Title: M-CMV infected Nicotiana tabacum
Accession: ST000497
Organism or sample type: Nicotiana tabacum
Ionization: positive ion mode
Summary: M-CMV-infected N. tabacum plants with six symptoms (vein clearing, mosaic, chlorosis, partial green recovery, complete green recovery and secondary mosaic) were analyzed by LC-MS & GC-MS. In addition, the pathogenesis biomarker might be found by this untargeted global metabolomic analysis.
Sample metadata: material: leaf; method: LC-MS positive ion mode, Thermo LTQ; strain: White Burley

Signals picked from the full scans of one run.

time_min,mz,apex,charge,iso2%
5.04,272.3,3.8e4,-,-
5.04,664.4,2.9e4,-,-
5.05,240.3,4.6e4,-,-
5.05,706.4,3.4e4,1,-
5.05,319.4,3.3e4,-,-
5.05,314.4,3.2e4,-,-
5.05,352.2,3.1e4,-,-
5.05,251.2,2.9e4,-,-
5.05,232.1,2.6e4,-,-
5.05,669.8,2.6e4,1,-
5.05,665.4,2.3e4,-,-
5.05,698.7,2.1e4,-,-
5.05,615.5,1.8e4,-,-
5.05,548.2,1.8e4,1,-
5.05,417.3,1.7e4,-,-
5.05,505.3,1.6e4,-,-
5.05,686.6,1.4e4,-,-
5.05,621.5,1.4e4,-,-
5.05,327.4,3.2e4,-,-
5.05,360.3,2.7e4,-,-
5.05,429.2,1.5e4,-,-
5.06,432.1,5.9e4,-,-
5.06,638.2,5.8e4,1,-
5.06,812.6,4.5e4,1,-
5.06,643.5,4.2e4,1,-
5.06,418.5,3.8e4,-,-
5.06,407.4,3.3e4,-,-
5.06,349.4,3.1e4,-,-
5.06,814.6,2.0e4,-,-
5.06,774.7,1.8e4,1,-
5.06,645.4,1.7e4,-,-
5.06,421.4,1.5e4,-,-
5.06,846.7,1.4e4,-,-
5.07,331.4,6.2e4,-,-
5.07,458.1,3.4e4,1,-
5.07,990.9,2.1e4,-,-
5.07,766.2,1.5e4,-,-
5.07,880.0,3.9e4,-,-
5.07,298.3,3.0e4,-,-
5.07,603.6,2.4e4,-,-
5.07,713.6,1.6e4,-,-
5.08,598.3,3.0e4,-,-
5.08,402.3,2.1e4,-,-
5.08,365.5,1.8e4,-,-
5.08,397.2,1.7e4,-,-
5.09,840.7,4.1e4,1,-
5.09,625.6,3.2e4,-,-
5.09,211.2,1.9e4,-,-
5.09,503.4,1.4e4,-,-
5.10,359.3,5.8e4,-,-
5.10,344.4,5.5e4,-,-
5.10,381.4,3.9e4,1,-
5.10,185.1,3.8e4,-,-
5.10,685.4,2.9e4,-,-
5.10,243.2,2.3e4,-,-
5.10,773.7,2.2e4,-,-
5.10,504.1,2.1e4,-,-
5.10,655.4,1.9e4,-,-
5.10,179.4,1.7e4,-,-
5.10,92.1,1.6e4,-,-
5.10,265.3,1.6e4,-,-
5.10,527.6,1.6e4,-,-
5.11,340.1,5.2e4,-,-
5.11,715.6,5.0e4,-,-
5.11,710.3,3.8e4,-,-
5.11,278.5,2.9e4,-,-
5.11,723.5,2.4e4,-,-
5.11,509.5,2.2e4,-,-
5.11,237.2,2.0e4,-,-
5.11,219.2,1.8e4,-,-
5.11,949.2,1.7e4,-,-
5.12,254.2,4.0e4,-,-
5.12,668.2,3.7e4,-,-
5.12,614.8,3.1e4,-,-
5.12,644.6,2.4e4,-,-
5.12,615.8,2.1e4,-,-
5.12,255.2,2.0e4,-,-
5.12,646.7,1.9e4,-,-
5.12,697.6,1.7e4,-,-
5.12,466.3,1.4e4,-,-
5.12,312.4,7.0e4,-,-
5.12,441.3,4.7e4,-,-
5.12,745.4,4.0e4,1,-
5.12,315.2,3.3e4,-,-
5.12,316.4,3.1e4,-,-
5.12,650.4,2.9e4,-,-
5.12,945.7,2.1e4,1,-
5.12,726.6,1.6e4,-,-
5.13,751.1,7.0e4,-,-
5.13,854.7,2.3e4,-,-
5.13,705.8,2.0e4,1,-
5.13,793.8,2.0e4,1,-
5.13,848.2,2.0e4,-,-
5.13,725.0,1.8e4,-,-
5.13,501.7,1.7e4,-,-
5.13,749.1,1.6e4,-,-
5.13,711.3,1.4e4,-,-
5.13,597.5,1.4e4,-,-
5.14,794.3,4.6e4,1,-
5.14,231.2,4.3e4,-,-
5.14,253.2,4.1e4,-,-
5.14,460.3,3.4e4,-,-
5.14,415.4,3.4e4,-,-
5.14,799.6,3.1e4,-,-
5.14,502.5,2.5e4,-,-
5.14,414.4,2.2e4,-,-
5.14,440.5,1.9e4,-,-
5.14,771.7,1.8e4,-,-
5.14,773.9,1.8e4,-,-
5.14,754.9,1.8e4,-,-
5.14,855.3,1.7e4,1,-
5.14,775.8,1.4e4,-,-
5.14,234.1,6.4e4,-,-
5.14,673.5,6.1e4,1,17
5.14,330.3,5.5e4,-,-
5.14,239.2,5.5e4,-,-
5.14,665.0,4.2e4,-,-
5.14,217.1,4.1e4,-,-
5.14,662.8,4.1e4,-,-
5.14,335.4,4.0e4,-,-
5.14,105.1,3.6e4,-,-
5.14,665.9,3.3e4,-,-
5.14,197.3,3.1e4,-,-
5.14,336.5,2.8e4,-,-
5.14,233.3,2.4e4,-,-
5.14,666.6,2.2e4,-,-
5.14,902.6,2.1e4,-,-
5.14,483.8,1.7e4,-,-
5.14,595.3,1.6e4,-,-
5.14,743.8,1.6e4,-,-
5.14,669.3,1.5e4,-,-
5.14,490.3,1.4e4,-,-
5.14,242.2,1.4e4,-,-
5.15,966.0,3.8e4,-,-
5.15,326.2,3.0e4,-,-
5.15,372.4,2.7e4,-,-
5.15,766.4,2.5e4,-,-
5.15,416.4,2.0e4,-,-
5.15,664.5,1.9e4,-,-
5.16,617.5,7.2e4,1,16
5.16,257.3,4.6e4,-,-
5.16,613.2,3.6e4,-,-
5.16,172.2,2.0e4,-,-
5.16,964.7,1.9e4,-,-
5.16,256.2,1.8e4,-,-
5.16,686.3,1.7e4,-,-
5.16,713.2,6.3e4,1,-
5.16,275.2,6.2e4,-,-
5.16,443.2,3.8e4,-,-
5.16,696.4,2.8e4,-,-
5.16,878.4,2.3e4,-,-
5.16,703.5,2.2e4,1,-
5.17,340.3,6.9e4,-,-
5.17,712.6,2.7e4,-,-
5.17,297.2,2.5e4,-,-
5.17,967.7,2.5e4,-,-
5.17,853.3,1.8e4,-,-
5.17,442.5,1.6e4,-,-
5.17,611.6,1.4e4,-,-
5.18,436.4,2.1e4,-,-
5.18,767.3,1.9e4,-,-
5.19,699.6,6.3e4,-,-
5.19,238.1,6.2e4,-,-
5.19,667.2,4.6e4,-,-
5.19,404.2,3.9e4,1,-
5.19,286.4,3.3e4,-,-
5.19,854.2,3.0e4,-,-
5.19,387.3,3.0e4,-,-
5.19,409.4,2.9e4,-,-
5.19,334.4,2.6e4,-,-
5.19,941.0,2.3e4,-,-
5.19,767.1,2.1e4,-,-
5.19,675.6,2.1e4,1,-
5.19,184.1,1.5e4,-,-
5.19,610.5,1.5e4,-,-
5.19,720.7,1.4e4,-,-
5.20,310.2,6.6e4,-,-
5.20,195.1,6.1e4,-,-
5.20,294.3,5.4e4,-,-
5.20,321.3,4.5e4,-,-
5.20,469.5,4.4e4,1,-
5.20,464.3,4.4e4,-,-
5.20,375.4,4.2e4,-,-
5.20,768.3,3.3e4,-,-
5.20,243.4,3.0e4,-,-
5.20,489.5,2.8e4,-,-
5.20,228.1,2.7e4,-,-
5.20,694.4,2.3e4,-,-
5.20,284.1,2.2e4,-,-
5.20,463.6,2.2e4,-,-
5.20,402.1,2.1e4,-,-
5.20,738.3,1.9e4,-,-
5.20,731.9,1.7e4,-,-
5.20,732.8,1.7e4,-,-
5.20,524.2,1.5e4,-,-
5.20,931.6,1.5e4,-,-
5.20,523.5,1.4e4,-,-
5.21,407.5,7.2e4,1,-
5.21,265.2,4.4e4,-,-
5.21,315.3,3.1e4,-,-
5.21,278.5,3.1e4,-,-
5.21,484.3,2.9e4,-,-
5.21,127.1,2.1e4,-,-
5.21,179.3,1.5e4,-,-
5.22,327.3,3.3e4,-,-
5.22,368.6,2.9e4,-,-
5.22,260.2,2.7e4,-,-
5.22,483.4,2.1e4,-,-
5.22,591.5,6.8e4,1,-
5.22,374.2,5.5e4,-,-
5.22,344.3,5.4e4,-,-
5.22,902.1,3.4e4,-,-
5.22,882.1,3.2e4,-,-
5.22,299.4,3.1e4,-,-
5.22,975.6,2.5e4,-,-
5.22,379.4,2.3e4,-,-
5.22,300.3,2.2e4,-,-
5.22,621.5,1.9e4,-,-
5.22,388.3,1.8e4,-,-
5.22,863.5,1.7e4,-,-
5.23,373.6,3.7e4,-,-
5.23,229.3,2.8e4,-,-
5.23,979.0,2.3e4,-,-
5.23,262.2,2.1e4,-,-
5.23,458.0,1.9e4,-,-
5.23,717.5,1.8e4,-,-
5.23,739.4,1.7e4,-,-
5.23,977.7,1.4e4,-,-
5.24,668.3,6.8e4,-,-
5.24,645.1,4.3e4,-,-
5.24,267.3,2.1e4,-,-
5.24,381.4,1.6e4,-,-
5.24,767.8,1.6e4,-,-
5.24,837.5,1.5e4,-,-
5.24,376.4,7.0e4,-,-
5.24,397.1,4.7e4,1,24
5.24,990.8,3.4e4,-,-
5.24,721.3,2.6e4,-,-
5.24,363.4,2.1e4,-,-
5.24,383.2,2.1e4,-,-
5.24,878.0,1.9e4,-,-
5.24,536.2,1.8e4,-,-
5.25,330.3,5.7e4,-,-
5.25,355.3,2.4e4,-,-
5.25,485.3,2.3e4,-,-
5.25,882.5,1.8e4,1,-
5.25,412.7,1.4e4,-,-
5.25,622.7,1.4e4,-,-
5.25,888.6,1.4e4,-,-
5.26,904.3,5.1e4,1,-
5.26,299.3,2.7e4,-,-
5.26,851.6,2.4e4,-,-
5.26,382.2,1.6e4,-,-
5.26,501.8,1.5e4,-,-
5.26,765.5,1.5e4,-,-
5.26,855.2,1.5e4,-,-
5.26,724.3,3.6e4,1,-
5.26,483.5,3.1e4,-,-
5.26,856.7,2.6e4,1,-
5.26,769.5,2.3e4,-,-
5.26,278.3,2.1e4,-,-
5.27,306.1,7.5e4,-,-
5.27,478.3,7.3e4,1,-
5.27,671.6,7.2e4,1,-
5.27,356.3,5.5e4,-,-
5.27,697.2,5.5e4,1,-
5.27,307.2,4.2e4,-,-
5.27,666.2,4.0e4,-,-
5.27,903.4,2.9e4,-,-
5.27,665.6,2.0e4,-,-
5.27,220.1,1.6e4,-,-
5.27,738.7,1.6e4,-,-
5.28,790.1,4.0e4,-,-
5.28,853.0,2.0e4,-,-
5.28,723.0,1.6e4,-,-
5.28,681.7,3.7e4,-,-
5.28,673.5,3.5e4,-,-
5.28,674.5,2.4e4,-,-
5.28,718.4,2.3e4,-,-
5.28,497.4,1.7e4,1,-
5.29,879.5,4.4e4,-,-
5.29,197.1,2.5e4,-,-
5.29,773.7,2.1e4,1,-
5.29,863.4,1.7e4,1,-
5.30,707.9,4.2e4,-,-
5.30,902.6,2.7e4,-,-
5.30,389.5,2.5e4,-,-
5.30,929.7,2.3e4,-,-
5.30,643.5,2.0e4,-,-
5.30,961.6,1.9e4,-,-
5.30,885.0,1.9e4,-,-
5.30,921.7,1.7e4,1,-
5.30,881.3,5.2e4,-,-
5.30,216.2,2.5e4,-,-
5.30,513.7,2.3e4,-,-
5.30,996.7,1.7e4,1,-
5.30,642.6,1.6e4,-,-
5.31,327.4,5.7e4,-,-
5.31,286.5,4.2e4,-,-
5.31,255.4,3.2e4,-,-
5.31,526.8,3.2e4,-,-
5.31,738.3,2.9e4,1,-
5.31,859.6,2.6e4,-,-
5.31,284.3,2.2e4,-,-
5.31,878.4,2.1e4,-,-
5.31,812.8,1.9e4,-,-
5.32,440.9,3.9e4,1,-
5.32,312.1,3.8e4,-,-
5.32,277.3,3.3e4,-,-
5.32,317.3,2.7e4,-,-
5.32,771.7,2.4e4,-,-
5.32,623.3,2.4e4,-,-
5.32,368.9,1.7e4,-,-
5.32,626.2,1.4e4,-,-
5.32,774.8,1.4e4,-,-
5.33,293.4,5.4e4,-,-
5.33,292.6,2.6e4,-,-
5.33,505.3,1.8e4,-,-
5.33,618.0,1.8e4,-,-
5.33,607.1,1.7e4,-,-
5.33,612.6,1.6e4,-,-
5.33,687.4,1.5e4,-,-
5.33,616.0,1.5e4,-,-
5.33,604.9,1.5e4,-,-
5.33,960.2,1.7e4,-,-
5.33,378.3,1.5e4,-,-
5.34,522.8,5.0e4,-,-
5.34,571.0,3.3e4,-,-
5.34,601.5,2.7e4,-,-
5.34,863.7,2.4e4,1,-
5.34,877.6,2.1e4,-,-
5.34,602.6,2.0e4,1,-
5.34,685.4,1.6e4,-,-
5.34,906.1,1.5e4,-,-
5.34,635.8,1.4e4,-,-
5.35,854.9,2.4e4,1,-
5.35,792.5,2.4e4,-,-
5.35,812.4,1.7e4,1,-
5.35,599.3,1.5e4,-,-
5.35,582.0,1.5e4,-,-
5.35,554.8,6.3e4,1,-
5.35,901.9,3.2e4,-,-
5.35,274.2,2.7e4,-,-
5.35,960.9,2.3e4,-,-
5.35,775.8,1.9e4,1,-
5.35,626.6,1.5e4,-,-
5.35,983.4,1.4e4,-,-
5.36,276.2,2.3e4,-,-
5.37,766.4,3.6e4,-,-
5.37,932.0,3.2e4,-,-
5.38,550.9,4.9e4,1,-
5.38,902.9,2.3e4,-,-
5.38,352.4,2.0e4,-,-
5.38,765.5,1.8e4,-,-
5.38,322.2,5.1e4,-,-
5.38,391.3,4.2e4,-,-
5.38,853.4,3.7e4,-,-
5.38,369.3,3.0e4,-,-
5.38,371.2,2.3e4,-,-
5.38,876.1,1.6e4,-,-
5.38,893.7,1.4e4,-,-
5.39,965.9,6.2e4,1,-
5.39,308.2,4.2e4,-,-
5.39,320.3,2.7e4,-,-
5.39,269.3,2.4e4,-,-
5.39,390.4,2.2e4,-,-
5.39,264.2,2.1e4,-,-
5.39,395.4,1.7e4,-,-
5.40,767.3,4.3e4,-,-
5.40,387.3,2.5e4,-,-
5.40,719.6,1.6e4,1,-
5.41,905.4,3.4e4,-,-
5.41,854.3,3.1e4,-,-
5.41,903.4,2.8e4,-,-
5.41,651.1,2.4e4,-,-
5.41,862.4,2.0e4,-,-
5.41,930.9,1.7e4,-,-
5.41,397.3,7.1e4,1,-
5.41,790.4,6.6e4,-,-
5.41,904.0,6.2e4,-,-
5.41,576.6,5.6e4,-,-
5.41,231.3,3.0e4,-,-
5.41,960.3,2.7e4,-,-
5.41,717.7,2.6e4,1,-
5.41,464.8,2.4e4,-,-
5.41,215.2,2.1e4,-,-
5.41,600.4,1.9e4,-,-
5.41,715.2,1.9e4,-,-
5.41,419.4,1.7e4,-,-
5.41,189.2,1.7e4,-,-
5.41,179.1,1.6e4,-,-
5.42,601.2,3.5e4,1,-
5.42,338.3,2.8e4,-,-
5.42,541.6,2.3e4,-,-
5.42,409.1,2.0e4,-,-
5.42,606.9,2.0e4,-,-
5.43,479.9,4.9e4,1,-
5.43,628.1,4.7e4,-,-
5.43,632.4,4.4e4,-,-
5.43,286.6,3.4e4,-,-
